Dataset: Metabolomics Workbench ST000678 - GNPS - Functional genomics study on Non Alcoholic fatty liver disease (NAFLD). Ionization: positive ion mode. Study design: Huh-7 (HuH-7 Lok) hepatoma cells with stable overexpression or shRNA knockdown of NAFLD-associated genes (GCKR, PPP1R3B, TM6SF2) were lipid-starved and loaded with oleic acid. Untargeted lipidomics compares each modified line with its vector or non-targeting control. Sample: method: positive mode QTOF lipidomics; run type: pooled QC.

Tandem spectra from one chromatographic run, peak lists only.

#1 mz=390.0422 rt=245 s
71.093=9, 81.068=6, 113.131=9, 129.056=10, 131.061=4, 149.022=100, 167.032=54, 261.142=16, 261.196=6, 279.163=44, 311.287=20, 311.303=8, 355.229=5, 355.246=19, 355.276=7, 355.294=7, 373.174=6, 373.235=17, 373.323=71, 390.039=5

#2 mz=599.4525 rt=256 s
59.062=30, 209.068=4, 209.088=46, 313.276=41, 413.250=18, 413.278=67, 539.194=27, 539.257=50, 555.249=100, 564.409=7, 599.446=76

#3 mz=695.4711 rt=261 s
59.063=4, 184.073=3, 219.175=61, 566.324=3, 580.529=31, 639.307=4, 695.478=100

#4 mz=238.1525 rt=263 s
84.083=27, 95.020=5, 98.982=3, 109.043=5, 112.050=5, 113.035=7, 119.084=3, 136.923=4, 136.928=4, 137.033=10, 137.073=4, 145.078=2, 148.088=2, 151.083=3, 154.058=6, 154.093=11, 155.079=3, 155.117=9, 169.100=2, 179.028=4, 180.102=3, 196.103=12, 196.143=29, 196.923=7, 203.103=4, 221.095=11, 221.155=21, 238.155=100

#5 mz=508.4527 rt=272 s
88.112=4, 118.120=6, 133.083=6, 239.146=12, 491.289=9, 491.428=100, 508.456=79

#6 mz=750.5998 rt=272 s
184.071=16, 360.328=4, 413.262=100

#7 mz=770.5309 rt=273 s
184.073=3, 341.305=1, 585.483=2, 587.461=12, 611.505=1, 629.491=1, 629.527=3, 711.453=11, 752.514=3, 753.428=1, 770.529=100

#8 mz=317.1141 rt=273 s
98.973=1, 98.981=1, 214.955=3, 234.092=9, 256.962=21, 258.256=5, 282.250=5, 317.115=100

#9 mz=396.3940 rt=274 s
59.063=90, 295.191=10, 338.341=6, 379.320=5, 396.397=100

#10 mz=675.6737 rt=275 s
163.162=7, 173.042=9, 184.075=100, 185.075=21, 186.074=22, 285.168=41, 285.180=9, 321.325=31, 338.326=13, 338.340=42, 338.356=37, 345.272=7, 397.291=36, 397.321=11, 675.671=64

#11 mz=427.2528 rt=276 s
59.064=2, 88.112=2, 149.019=2, 164.985=13, 179.002=23, 180.978=1, 194.999=2, 247.061=8, 261.079=4, 263.059=3, 329.142=3, 383.176=2, 409.368=2, 409.391=2, 410.392=1, 427.250=100

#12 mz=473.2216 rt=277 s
147.020=10, 229.002=4, 305.034=5, 361.096=11, 361.191=4, 417.159=100, 473.223=54

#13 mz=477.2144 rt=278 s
59.063=7, 215.142=7, 223.052=10, 271.205=14, 279.115=21, 305.033=11, 335.178=44, 361.096=28, 417.159=100

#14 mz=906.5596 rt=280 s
184.075=3, 285.168=12, 286.120=3, 286.172=9, 286.305=2, 503.187=21, 504.191=23, 563.499=4, 565.243=3, 605.549=4, 606.552=2, 607.577=4, 621.314=10, 621.341=6, 622.326=3, 628.318=8, 633.565=2, 643.311=4, 646.538=2, 802.312=8, 824.546=3, 846.430=4, 870.452=3, 888.530=2, 888.578=5, 888.629=2, 889.543=7, 906.569=100

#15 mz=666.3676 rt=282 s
509.184=11, 565.247=8, 621.310=91, 666.368=100

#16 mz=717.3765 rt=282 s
97.076=24, 184.073=9, 519.502=2, 537.500=2, 576.483=3, 621.322=5, 682.530=1, 699.485=2, 699.551=5, 699.581=2, 717.376=100

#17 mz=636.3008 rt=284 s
184.078=6, 495.426=14, 495.453=24, 565.271=15, 619.265=5, 619.286=21, 621.291=11, 621.324=100, 636.296=48

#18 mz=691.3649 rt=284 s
71.062=15, 184.073=5, 301.140=3, 413.264=7, 691.361=100

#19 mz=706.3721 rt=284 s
86.071=17, 184.071=14, 268.993=6, 282.043=5, 283.053=5, 311.259=16, 342.018=6, 343.017=12, 356.073=9, 357.067=19, 358.069=10, 359.068=12, 371.097=6, 372.107=9, 373.099=24, 374.098=15, 375.098=7, 431.088=11, 432.081=8, 433.090=11, 447.102=5, 447.122=12, 448.124=10, 449.123=9, 521.454=11, 547.462=5, 671.173=15, 706.376=100

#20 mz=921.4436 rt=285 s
301.140=16, 643.291=100, 921.443=59

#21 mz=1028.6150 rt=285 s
509.189=4, 565.245=7, 621.309=100, 638.334=48, 1028.604=25

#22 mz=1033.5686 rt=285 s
413.266=44, 643.291=77, 1033.570=100

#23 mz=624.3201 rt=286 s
216.143=1, 223.049=2, 224.054=2, 225.059=1, 271.205=1, 272.202=1, 273.215=1, 279.112=1, 280.120=1, 281.127=1, 335.185=1, 336.176=1, 337.176=1, 337.188=1, 338.189=1, 399.063=1, 435.155=1, 454.114=1, 455.133=3, 456.118=1, 456.134=1, 510.194=3, 511.193=9, 512.194=12, 567.248=2, 567.271=2, 568.257=13, 624.318=100

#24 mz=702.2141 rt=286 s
184.072=9, 207.031=3, 223.063=13, 266.997=10, 281.051=16, 297.080=8, 315.096=3, 341.017=24, 355.070=52, 371.101=50, 429.089=41, 445.120=42, 519.138=4, 643.293=4, 644.297=7, 651.135=2, 667.178=14, 702.213=100

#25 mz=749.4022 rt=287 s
87.057=10, 129.101=46, 184.072=30, 185.074=4, 497.346=3, 643.277=5, 643.302=5, 731.521=12, 749.406=100

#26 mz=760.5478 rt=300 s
184.072=14, 601.513=33, 619.519=4, 702.502=16, 742.539=63, 760.550=100

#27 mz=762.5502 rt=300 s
184.072=9, 309.242=31, 339.289=53, 573.486=11, 603.517=8, 621.495=2, 727.488=4, 744.521=3, 744.548=8, 745.500=19, 762.552=100

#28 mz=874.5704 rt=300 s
59.065=1, 184.072=2, 575.499=6, 577.543=1, 597.487=18, 603.532=3, 638.460=1, 782.585=2, 798.568=2, 801.490=1, 814.461=1, 816.552=3, 816.574=2, 816.635=1, 856.560=1, 857.488=2, 857.542=2, 874.568=100

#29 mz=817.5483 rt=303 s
163.111=5, 219.173=18, 364.186=4, 470.228=8, 526.291=9, 576.270=4, 632.332=12, 688.397=38, 713.487=2, 744.456=20, 799.588=2, 800.524=11, 817.545=100

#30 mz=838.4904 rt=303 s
184.074=4, 282.114=1, 337.264=1, 361.277=1, 363.289=4, 366.184=2, 387.278=1, 561.490=10, 649.335=1, 653.553=2, 697.507=1, 697.524=2, 698.526=3, 747.433=2, 751.591=1, 778.503=2, 779.460=8, 779.520=3, 780.540=28, 780.608=2, 803.503=5, 820.596=2, 821.523=2, 821.567=1, 838.480=100

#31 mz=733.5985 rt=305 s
184.072=23, 675.544=100, 733.590=22

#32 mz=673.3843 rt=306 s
59.059=4, 184.074=36, 223.069=16, 295.220=18, 301.139=25, 387.298=7, 638.084=36, 656.401=27, 656.464=100

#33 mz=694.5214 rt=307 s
119.083=1, 184.071=6, 414.273=2, 474.472=5, 492.481=5, 579.533=34, 579.584=3, 654.414=4, 664.982=3, 677.441=18, 694.524=100

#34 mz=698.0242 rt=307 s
474.469=4, 514.459=75, 515.464=18, 638.450=100, 639.456=35

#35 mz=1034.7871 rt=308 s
213.208=5, 413.267=17, 643.297=12, 697.513=66, 1034.785=100

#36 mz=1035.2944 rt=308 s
644.301=12, 697.537=100, 698.551=6, 700.490=13

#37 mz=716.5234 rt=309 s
162.955=1, 184.073=15, 575.483=1, 657.388=11, 716.515=100

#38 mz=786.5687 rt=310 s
184.072=15, 701.495=4, 728.522=65, 768.552=12, 786.568=100

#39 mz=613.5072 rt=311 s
59.062=47, 138.055=8, 281.044=11, 335.123=100, 413.271=7, 414.274=26, 512.437=22

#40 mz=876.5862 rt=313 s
577.520=7, 599.505=92, 859.537=17, 876.582=100

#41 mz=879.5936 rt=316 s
286.988=6, 381.294=7, 577.514=4, 580.520=5, 599.496=8, 599.536=5, 600.506=53, 601.510=45, 602.510=100, 778.529=6, 861.531=5, 861.605=4, 862.526=24, 862.558=27

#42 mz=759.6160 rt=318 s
184.072=22, 363.289=6, 364.292=6, 574.489=11, 600.512=8, 618.500=6, 618.522=6, 699.524=6, 699.552=11, 701.557=100

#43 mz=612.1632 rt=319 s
207.030=17, 223.062=28, 266.994=11, 281.050=93, 297.082=55, 299.061=6, 355.074=86, 371.098=9, 373.080=8, 595.133=28, 595.354=7, 612.165=100

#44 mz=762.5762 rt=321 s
184.072=15, 704.523=100, 762.575=25

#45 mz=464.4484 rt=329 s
149.023=4, 165.091=11, 236.239=8, 264.271=9, 429.371=100, 446.368=6, 447.348=10

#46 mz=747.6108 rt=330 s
184.072=33, 301.142=4, 469.354=4, 575.506=46, 689.556=100

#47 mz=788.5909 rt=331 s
184.073=14, 730.539=100, 788.592=24

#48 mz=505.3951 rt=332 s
59.063=100, 149.019=10, 464.316=35, 503.797=9

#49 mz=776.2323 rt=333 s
184.072=11, 207.029=2, 223.063=3, 266.997=4, 281.051=11, 297.081=4, 341.018=11, 355.070=24, 371.102=30, 389.116=2, 415.043=2, 429.087=12, 445.124=15, 503.109=11, 519.136=4, 593.455=6, 717.443=6, 718.537=25, 725.180=1, 730.541=14, 741.200=10, 776.232=100

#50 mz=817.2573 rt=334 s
184.072=20, 219.175=32, 308.124=7, 311.260=5, 337.277=10, 338.274=7, 339.289=62, 340.294=62, 363.291=64, 364.179=5, 364.292=62, 365.303=8, 366.316=5, 477.312=6, 526.295=7, 576.280=12, 625.524=9, 628.546=6, 688.385=6, 688.430=6, 730.538=100, 744.460=41, 782.500=5, 782.537=8, 782.563=9, 799.548=8, 800.551=62, 817.261=51

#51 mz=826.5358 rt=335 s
184.072=3, 621.493=1, 627.528=1, 643.468=10, 767.461=10, 768.561=1, 808.586=6, 826.543=100
